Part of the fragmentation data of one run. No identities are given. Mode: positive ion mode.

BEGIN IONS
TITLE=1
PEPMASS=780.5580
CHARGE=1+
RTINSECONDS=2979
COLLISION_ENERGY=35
268.906 12
291.220 19
299.151 75
430.334 34
433.118 24
500.363 93
502.344 95
518.376 100
520.608 81
597.649 39
639.458 41
663.372 23
720.973 85
721.635 7
750.535 16
764.417 11
END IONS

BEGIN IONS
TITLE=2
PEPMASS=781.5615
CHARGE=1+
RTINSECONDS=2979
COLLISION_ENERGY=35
345.377 7
419.319 7
431.297 33
446.439 11
467.053 4
500.502 67
501.402 43
502.318 100
503.515 86
518.393 100
519.166 20
520.386 84
521.225 5
526.634 12
542.044 6
597.184 4
598.837 16
617.132 12
637.891 34
647.492 7
763.346 12
END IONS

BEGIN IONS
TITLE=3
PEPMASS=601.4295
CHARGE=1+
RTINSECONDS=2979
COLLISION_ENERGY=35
181.033 4
197.251 3
203.171 5
207.245 6
209.229 8
221.143 29
225.176 3
235.270 4
247.266 4
283.269 3
285.201 4
286.149 3
287.338 4
299.211 4
301.229 10
357.376 3
365.418 4
375.394 5
393.404 13
421.335 3
429.309 4
491.331 31
508.162 4
509.348 38
564.422 3
565.506 12
582.510 9
583.393 100
END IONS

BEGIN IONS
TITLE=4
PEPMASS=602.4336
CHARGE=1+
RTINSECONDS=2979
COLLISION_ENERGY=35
181.060 4
203.128 6
207.172 6
209.215 6
221.124 29
222.175 6
235.215 4
247.245 5
287.170 8
300.332 3
301.246 8
349.191 3
375.316 7
377.380 5
385.309 5
393.368 17
394.386 4
421.396 8
425.404 3
491.301 28
492.340 6
509.319 39
510.414 9
545.428 4
565.339 15
566.446 7
583.353 100
584.440 41
END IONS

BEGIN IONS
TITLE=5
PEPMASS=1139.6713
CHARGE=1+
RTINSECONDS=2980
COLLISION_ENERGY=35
914.625 1
1010.582 4
1053.663 3
1081.562 100
1082.577 9
1111.605 2
1121.607 37
1122.668 4
END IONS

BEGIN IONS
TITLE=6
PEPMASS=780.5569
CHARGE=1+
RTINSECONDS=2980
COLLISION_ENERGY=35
267.263 6
281.910 6
328.064 7
355.340 11
430.105 5
453.360 7
500.523 27
502.327 100
506.099 14
518.366 9
520.239 34
597.357 26
721.593 21
END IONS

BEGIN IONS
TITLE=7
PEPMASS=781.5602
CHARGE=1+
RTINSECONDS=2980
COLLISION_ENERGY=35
301.295 5
356.274 7
396.326 3
442.247 3
483.256 5
500.291 100
501.483 26
502.317 68
502.986 10
510.270 6
518.324 22
520.347 57
521.315 13
524.200 4
559.448 3
651.524 3
698.210 3
763.451 26
END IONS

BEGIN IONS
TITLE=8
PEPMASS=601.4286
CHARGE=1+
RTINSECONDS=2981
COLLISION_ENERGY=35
181.162 3
203.175 5
207.072 5
209.165 3
221.188 25
222.271 3
223.204 3
237.275 3
247.116 3
275.162 3
286.271 5
301.301 8
327.369 3
375.306 6
377.274 3
385.455 3
391.411 4
393.358 12
421.268 4
425.374 5
435.309 3
442.464 4
490.886 4
491.493 23
508.341 4
509.318 33
565.455 10
583.253 100
END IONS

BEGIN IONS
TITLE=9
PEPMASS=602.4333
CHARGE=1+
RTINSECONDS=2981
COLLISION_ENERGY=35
181.178 4
195.187 4
203.214 5
207.234 4
209.241 6
221.130 36
222.191 5
223.238 4
225.227 4
235.188 3
273.245 4
286.154 3
287.187 7
301.216 10
375.279 6
393.309 19
394.306 7
403.382 3
421.362 5
422.417 3
491.398 21
492.414 10
509.331 40
510.411 13
565.392 14
566.492 6
583.365 100
584.365 47
END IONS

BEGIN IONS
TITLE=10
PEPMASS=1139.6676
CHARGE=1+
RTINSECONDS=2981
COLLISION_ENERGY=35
1010.624 4
1053.595 3
1081.590 100
1082.574 10
1111.637 3
1121.596 39
1122.623 5
END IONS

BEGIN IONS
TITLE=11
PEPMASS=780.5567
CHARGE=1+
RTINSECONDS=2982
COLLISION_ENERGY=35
269.165 19
355.205 5
427.967 27
430.898 22
432.890 8
500.465 47
502.338 100
518.395 61
520.266 57
597.079 57
597.685 6
668.454 8
721.636 8
737.128 52
745.028 13
END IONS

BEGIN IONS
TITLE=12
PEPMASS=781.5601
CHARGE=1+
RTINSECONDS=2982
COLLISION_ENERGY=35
283.225 8
298.036 6
389.139 7
426.389 2
441.368 3
444.416 5
500.376 100
501.694 18
502.348 65
503.209 10
518.288 40
519.368 21
520.407 43
521.400 4
597.501 13
602.213 3
650.341 7
697.837 2
707.415 2
721.633 33
722.395 11
723.348 11
734.353 7
735.407 11
737.615 2
763.549 9
END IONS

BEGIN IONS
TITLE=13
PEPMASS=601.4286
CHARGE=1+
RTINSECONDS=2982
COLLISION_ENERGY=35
181.151 3
191.172 3
203.203 5
207.178 5
221.087 32
222.193 4
233.254 3
247.191 5
265.085 3
286.190 5
287.292 6
299.325 4
301.329 9
375.374 5
385.378 3
393.400 15
403.372 4
421.364 5
425.296 4
427.260 3
435.291 4
453.404 4
491.344 27
508.307 5
509.364 35
565.410 14
582.733 22
583.432 100
END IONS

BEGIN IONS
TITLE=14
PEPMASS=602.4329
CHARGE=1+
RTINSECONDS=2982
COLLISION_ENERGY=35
181.023 5
203.260 6
207.196 7
209.163 6
211.246 4
221.181 32
222.203 6
247.183 5
275.284 4
287.233 5
301.248 11
375.288 6
385.259 4
393.283 16
394.354 6
403.264 4
421.423 6
425.393 4
491.362 26
492.352 11
509.329 38
510.375 12
527.421 4
545.444 4
565.455 12
566.372 5
583.408 100
584.431 56
END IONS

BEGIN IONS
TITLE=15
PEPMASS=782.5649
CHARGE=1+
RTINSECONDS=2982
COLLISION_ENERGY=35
223.235 20
241.135 48
278.883 16
487.429 7
499.967 88
500.605 56
501.927 59
502.548 13
503.566 100
504.596 26
506.018 14
518.396 13
521.395 73
531.068 13
542.097 16
554.394 15
558.144 37
560.023 16
582.507 10
597.771 51
623.593 28
626.479 17
641.433 60
645.400 44
678.272 34
693.527 42
744.012 18
746.994 18
END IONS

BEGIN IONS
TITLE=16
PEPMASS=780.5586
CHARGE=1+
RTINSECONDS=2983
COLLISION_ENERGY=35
249.137 44
270.058 39
285.227 54
444.406 11
446.050 20
500.461 100
502.359 79
504.746 16
520.603 50
552.149 24
572.436 18
597.715 41
667.617 5
705.662 33
720.984 35
744.407 41
END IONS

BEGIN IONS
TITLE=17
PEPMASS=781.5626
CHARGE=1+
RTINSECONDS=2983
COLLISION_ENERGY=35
317.395 1
441.469 3
444.121 12
500.270 30
502.093 100
503.313 18
518.297 30
520.372 22
521.366 8
524.848 4
544.377 8
597.669 14
651.929 5
721.647 8
745.552 2
END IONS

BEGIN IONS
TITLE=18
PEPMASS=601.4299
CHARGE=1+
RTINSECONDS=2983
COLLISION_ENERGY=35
181.119 6
203.157 5
207.150 7
209.065 8
211.184 5
221.115 40
247.243 6
275.297 5
287.338 5
299.048 7
300.223 5
301.242 10
365.273 5
367.320 5
375.367 7
377.263 5
391.300 5
393.357 19
421.410 5
427.455 4
441.345 4
442.432 5
491.310 45
507.787 4
509.329 47
565.408 18
582.867 44
583.473 100
END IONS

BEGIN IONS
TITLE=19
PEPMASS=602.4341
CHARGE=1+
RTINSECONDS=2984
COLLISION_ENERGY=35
203.255 4
207.211 7
209.151 7
213.273 4
221.127 32
247.306 4
285.192 4
286.338 4
287.274 8
300.291 5
301.323 10
367.397 6
375.261 9
393.296 20
394.322 5
403.280 4
421.366 4
422.423 4
425.376 4
435.368 4
491.355 21
492.509 9
509.361 44
510.397 14
527.374 4
565.413 16
583.377 100
584.395 44
END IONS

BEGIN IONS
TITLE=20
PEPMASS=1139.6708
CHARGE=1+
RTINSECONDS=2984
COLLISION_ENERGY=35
914.532 1
1010.646 4
1053.598 2
1081.610 100
1082.652 9
1111.605 3
1121.610 36
1122.683 4
END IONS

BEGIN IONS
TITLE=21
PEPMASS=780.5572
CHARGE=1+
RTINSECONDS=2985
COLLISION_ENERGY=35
252.192 5
265.178 9
280.956 6
281.880 7
285.007 5
299.232 16
325.151 6
367.363 11
373.262 6
447.002 8
500.517 49
502.486 100
518.377 10
520.165 9
621.380 8
677.387 6
701.107 5
721.555 14
730.751 14
747.423 8
762.969 8
END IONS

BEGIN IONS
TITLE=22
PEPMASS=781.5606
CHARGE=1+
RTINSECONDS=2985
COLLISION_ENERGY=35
420.360 8
443.289 2
443.940 6
474.535 7
485.205 9
500.397 71
501.334 30
502.489 75
503.328 25
518.391 58
519.480 2
520.386 100
521.592 3
543.363 1
553.440 13
597.403 19
598.744 3
626.541 4
667.295 6
718.450 8
721.135 4
735.536 9
744.771 4
763.101 3
765.324 4
END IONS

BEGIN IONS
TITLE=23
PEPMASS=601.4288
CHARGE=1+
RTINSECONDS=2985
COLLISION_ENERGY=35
207.246 6
209.018 7
211.056 3
221.066 31
223.242 4
237.298 3
247.250 5
273.297 3
286.260 4
287.313 6
300.248 4
301.297 9
311.324 4
367.293 3
375.292 7
377.046 3
391.348 3
393.437 13
399.344 3
403.421 5
421.322 4
435.359 5
491.305 28
508.141 6
509.393 38
565.446 12
582.503 9
583.445 100
END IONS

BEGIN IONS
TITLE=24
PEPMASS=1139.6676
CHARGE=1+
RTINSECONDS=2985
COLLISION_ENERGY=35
879.569 1
914.609 1
1010.460 4
1053.562 4
1081.576 100
1082.697 8
1111.587 3
1121.587 38
1122.712 3
END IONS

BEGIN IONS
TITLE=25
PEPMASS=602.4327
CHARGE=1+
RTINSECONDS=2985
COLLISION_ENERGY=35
181.157 4
203.197 4
207.188 5
209.242 5
221.054 28
222.103 5
235.280 5
237.225 4
286.231 4
287.229 6
300.329 4
301.217 11
349.331 4
357.404 4
375.247 5
377.318 4
385.294 4
393.297 20
394.231 5
421.381 5
491.379 17
492.434 7
509.383 36
510.516 12
565.407 14
566.527 6
583.388 100
584.398 47
END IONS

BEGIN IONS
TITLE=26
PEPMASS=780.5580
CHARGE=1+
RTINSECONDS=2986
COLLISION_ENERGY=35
247.191 16
333.820 11
337.156 7
347.027 15
362.762 4
374.094 15
375.085 11
500.380 81
502.336 83
505.607 20
518.344 100
520.311 87
576.443 9
597.329 36
661.478 3
721.562 32
744.438 9
762.808 12
END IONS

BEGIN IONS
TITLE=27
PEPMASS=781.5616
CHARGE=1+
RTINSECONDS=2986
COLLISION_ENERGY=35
266.909 18
285.265 16
446.307 11
500.522 92
502.362 90
503.708 5
506.612 5
512.691 25
518.287 41
520.405 100
521.645 10
543.314 15
597.461 52
639.616 11
640.543 19
669.397 9
721.659 32
738.552 25
END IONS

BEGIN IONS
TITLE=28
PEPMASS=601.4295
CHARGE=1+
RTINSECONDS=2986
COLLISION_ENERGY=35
181.088 4
207.212 6
209.181 7
213.247 4
221.194 36
223.252 4
237.094 4
247.207 5
275.230 3
287.294 6
300.189 4
301.268 13
367.312 4
375.213 7
377.308 5
385.335 5
389.332 3
392.309 4
393.376 19
425.383 5
442.333 5
491.333 28
508.321 8
509.407 41
527.147 4
565.402 14
582.604 20
583.395 100
END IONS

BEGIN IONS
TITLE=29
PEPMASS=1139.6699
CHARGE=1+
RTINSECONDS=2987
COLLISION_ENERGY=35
914.584 2
1010.468 4
1053.590 3
1077.666 1
1081.580 100
1082.669 10
1111.531 3
1121.596 37
1122.669 4
END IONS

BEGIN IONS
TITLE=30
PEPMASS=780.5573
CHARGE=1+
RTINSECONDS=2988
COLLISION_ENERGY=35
262.959 14
283.107 3
287.289 10
298.898 11
327.115 4
368.963 18
382.392 9
389.973 41
444.033 5
500.329 66
502.336 100
518.325 57
520.382 49
548.712 64
597.252 13
648.298 18
697.529 13
721.571 22
744.325 5
END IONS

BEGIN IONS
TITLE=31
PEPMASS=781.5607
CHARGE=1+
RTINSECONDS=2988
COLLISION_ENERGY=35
425.120 7
441.194 12
442.408 2
443.205 3
447.366 4
450.310 16
500.310 97
502.371 100
503.333 17
518.256 55
519.413 18
520.338 53
521.572 7
558.943 4
597.543 9
598.607 2
602.411 4
635.665 6
703.185 7
721.509 35
722.731 12
729.317 4
763.604 5
END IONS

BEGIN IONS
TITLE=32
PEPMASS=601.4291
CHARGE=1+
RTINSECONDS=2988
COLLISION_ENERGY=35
203.161 5
207.202 5
209.216 5
213.137 4
221.189 31
222.240 5
235.214 5
247.173 4
287.342 6
299.258 5
300.297 6
301.326 9
365.285 4
367.268 4
375.402 4
377.323 6
392.274 3
393.263 15
403.454 4
425.514 3
442.350 5
455.131 3
491.401 21
508.428 5
509.366 35
564.745 3
565.463 12
583.297 100
END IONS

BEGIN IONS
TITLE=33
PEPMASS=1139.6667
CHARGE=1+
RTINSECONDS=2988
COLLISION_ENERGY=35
914.494 1
1010.505 4
1053.502 3
1081.573 100
1082.714 9
1111.584 3
1121.594 38
1122.692 4
END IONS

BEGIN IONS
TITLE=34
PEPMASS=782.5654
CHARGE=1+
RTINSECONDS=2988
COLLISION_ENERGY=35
264.304 23
282.932 15
308.726 6
334.967 40
358.788 12
385.373 13
465.060 6
499.512 11
500.453 29
501.550 54
502.555 8
503.553 62
504.329 48
520.336 11
521.545 100
522.333 25
606.481 58
610.569 11
641.583 68
642.634 14
685.484 11
707.747 11
712.865 33
722.271 7
726.574 30
736.196 40
755.195 14
764.653 19
END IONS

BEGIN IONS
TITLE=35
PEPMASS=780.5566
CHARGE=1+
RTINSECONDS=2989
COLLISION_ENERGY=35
371.169 8
372.987 8
416.104 4
441.745 15
500.405 62
502.264 100
506.758 51
518.428 14
520.107 35
543.203 47
548.389 30
583.531 4
597.571 3
677.523 12
678.398 4
721.838 12
733.587 17
734.398 35
743.898 8
762.400 91
END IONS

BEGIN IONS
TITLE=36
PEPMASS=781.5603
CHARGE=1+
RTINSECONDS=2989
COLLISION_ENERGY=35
247.199 14
347.150 3
406.081 11
441.023 1
450.502 5
478.366 3
500.443 100
501.828 36
502.531 92
503.465 42
518.376 14
519.265 16
520.450 38
583.445 7
597.312 8
601.490 9
617.837 10
681.457 14
708.250 2
711.795 10
719.513 14
721.376 27
722.289 5
735.569 4
762.708 5
763.724 19
END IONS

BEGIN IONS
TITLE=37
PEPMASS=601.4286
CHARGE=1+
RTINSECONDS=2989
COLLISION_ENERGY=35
203.203 5
207.237 4
209.175 8
221.096 32
222.028 4
235.220 4
247.253 8
283.334 4
286.330 6
287.299 5
301.299 12
313.312 5
367.322 5
375.351 8
391.419 6
393.365 16
425.427 4
427.308 4
435.232 4
442.391 4
491.369 28
508.489 9
509.365 36
527.424 4
545.288 3
565.373 14
582.510 14
583.343 100
END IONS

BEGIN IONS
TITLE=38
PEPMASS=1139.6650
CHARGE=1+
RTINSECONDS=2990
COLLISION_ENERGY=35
1010.521 5
1053.583 3
1081.596 100
1082.621 10
1111.659 3
1121.609 34
1122.598 4
END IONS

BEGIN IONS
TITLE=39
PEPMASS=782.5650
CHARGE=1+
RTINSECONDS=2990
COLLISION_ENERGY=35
286.244 35
305.278 23
405.903 5
464.057 18
491.973 7
500.424 24
501.430 63
503.301 35
504.457 24
513.963 20
519.094 100
520.110 45
521.589 40
522.604 9
563.049 18
575.480 7
599.043 29
620.118 15
621.810 7
641.458 44
717.370 26
723.236 25
741.614 9
754.596 40
763.301 24
764.414 35
END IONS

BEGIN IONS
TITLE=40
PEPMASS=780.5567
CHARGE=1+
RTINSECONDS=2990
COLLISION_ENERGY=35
281.011 6
281.807 41
298.679 6
371.118 4
385.196 5
430.236 7
431.322 4
446.910 7
492.457 10
500.343 88
502.403 100
518.322 71
520.399 12
522.106 12
548.495 27
597.572 9
603.511 3
638.383 17
649.964 6
720.802 19
721.521 19
722.375 5
733.327 11
734.368 21
744.066 7
744.955 13
END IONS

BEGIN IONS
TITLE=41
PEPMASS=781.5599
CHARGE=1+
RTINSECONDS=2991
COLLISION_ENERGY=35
478.708 17
484.003 14
500.275 43
501.482 31
502.514 100
503.494 27
518.309 79
520.306 97
521.489 55
543.160 21
598.366 5
639.645 9
680.379 21
723.579 6
745.705 7
752.395 8
760.080 5
762.414 7
END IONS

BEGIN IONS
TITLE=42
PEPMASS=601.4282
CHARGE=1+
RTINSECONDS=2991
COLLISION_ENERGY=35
181.174 4
203.193 4
207.216 5
209.208 6
221.208 30
222.259 4
247.190 5
287.338 7
301.238 10
319.285 3
359.168 4
364.937 4
367.385 5
375.243 5
377.423 4
387.465 3
391.383 5
393.320 14
421.314 5
425.468 4
442.327 4
491.446 30
508.410 6
509.356 40
527.494 3
565.332 11
582.505 13
583.405 100
END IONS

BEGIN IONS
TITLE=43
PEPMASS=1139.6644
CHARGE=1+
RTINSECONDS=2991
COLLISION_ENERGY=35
914.561 1
1010.533 3
1053.605 3
1077.668 1
1081.625 100
1082.672 9
1111.640 3
1121.611 37
1122.733 4
END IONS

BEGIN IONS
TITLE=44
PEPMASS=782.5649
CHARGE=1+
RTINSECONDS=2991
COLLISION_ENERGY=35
253.836 11
354.297 13
378.705 23
385.371 15
406.049 35
442.454 35
448.339 21
468.205 23
500.397 57
501.310 86
502.437 77
503.351 80
504.521 54
519.351 81
520.427 100
521.508 13
598.207 48
635.261 37
641.451 44
659.705 32
665.916 58
672.725 14
678.402 25
709.060 53
736.746 37
747.620 29
750.232 24
764.573 56
END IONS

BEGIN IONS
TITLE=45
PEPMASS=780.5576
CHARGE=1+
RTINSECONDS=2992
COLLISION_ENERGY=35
249.000 14
268.260 13
283.207 9
295.088 14
323.210 17
500.501 95
502.304 100
518.028 40
520.258 22
572.375 8
597.427 21
639.145 4
649.123 6
721.418 24
734.415 3
745.076 29
761.283 3
END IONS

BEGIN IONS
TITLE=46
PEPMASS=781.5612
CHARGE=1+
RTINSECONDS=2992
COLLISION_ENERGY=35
500.126 20
500.944 100
501.730 50
502.475 79
503.570 16
506.233 4
512.228 15
518.314 46
519.767 52
520.620 78
521.319 22
579.631 4
582.579 5
631.671 10
675.438 9
721.344 66
722.207 8
723.554 10
745.747 13
748.760 11
763.733 15
END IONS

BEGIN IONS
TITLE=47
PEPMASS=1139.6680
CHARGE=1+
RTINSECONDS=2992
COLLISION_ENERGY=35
914.515 2
1010.565 4
1053.565 3
1081.582 100
1082.605 10
1111.534 3
1121.568 40
1122.675 4
END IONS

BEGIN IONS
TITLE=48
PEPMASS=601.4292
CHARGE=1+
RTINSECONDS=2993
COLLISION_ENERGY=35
181.212 5
203.246 6
207.228 4
209.205 5
221.101 32
222.162 4
223.180 4
247.204 5
273.226 3
286.134 4
287.270 6
299.209 4
301.293 8
367.350 4
375.392 6
377.276 5
391.308 5
393.323 13
415.319 4
421.369 4
443.414 4
491.286 23
508.542 9
509.363 33
564.637 5
565.494 12
582.343 13
583.341 100
END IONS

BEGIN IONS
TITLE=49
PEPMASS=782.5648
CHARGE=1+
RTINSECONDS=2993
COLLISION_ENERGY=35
304.052 9
319.020 18
337.203 8
441.154 9
470.273 10
475.677 44
500.403 94
501.449 100
502.553 42
503.368 49
504.221 34
506.964 5
519.331 35
521.501 18
522.475 17
528.258 21
566.398 24
567.633 11
598.520 18
658.391 15
665.116 11
687.629 13
698.560 20
709.339 22
722.646 8
736.267 23
764.889 12
773.343 13
END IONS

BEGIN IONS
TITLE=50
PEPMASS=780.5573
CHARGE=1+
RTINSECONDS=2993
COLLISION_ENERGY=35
281.104 13
283.121 27
373.183 5
423.108 5
500.291 68
502.243 100
505.021 3
518.258 16
520.383 47
597.846 13
639.570 7
641.522 4
645.642 15
721.514 6
722.524 9
728.117 3
734.246 17
735.684 4
744.784 5
749.676 15
END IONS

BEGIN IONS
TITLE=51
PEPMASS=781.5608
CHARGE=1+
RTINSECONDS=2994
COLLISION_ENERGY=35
268.312 10
289.292 15
323.082 5
485.409 11
500.457 33
501.349 17
502.398 100
503.466 55
518.422 79
520.008 28
520.870 35
521.604 2
525.628 3
527.471 4
575.420 4
597.545 25
664.370 26
722.525 44
759.375 3
END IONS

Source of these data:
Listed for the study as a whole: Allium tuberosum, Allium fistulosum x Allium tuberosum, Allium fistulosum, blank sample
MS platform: LTQ-FT (Thermo Fisher Scientific)
Sample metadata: cultivar: Nakamidori; tissue: leaf; organism: Allium fistulosum x Allium tuberosum
Project: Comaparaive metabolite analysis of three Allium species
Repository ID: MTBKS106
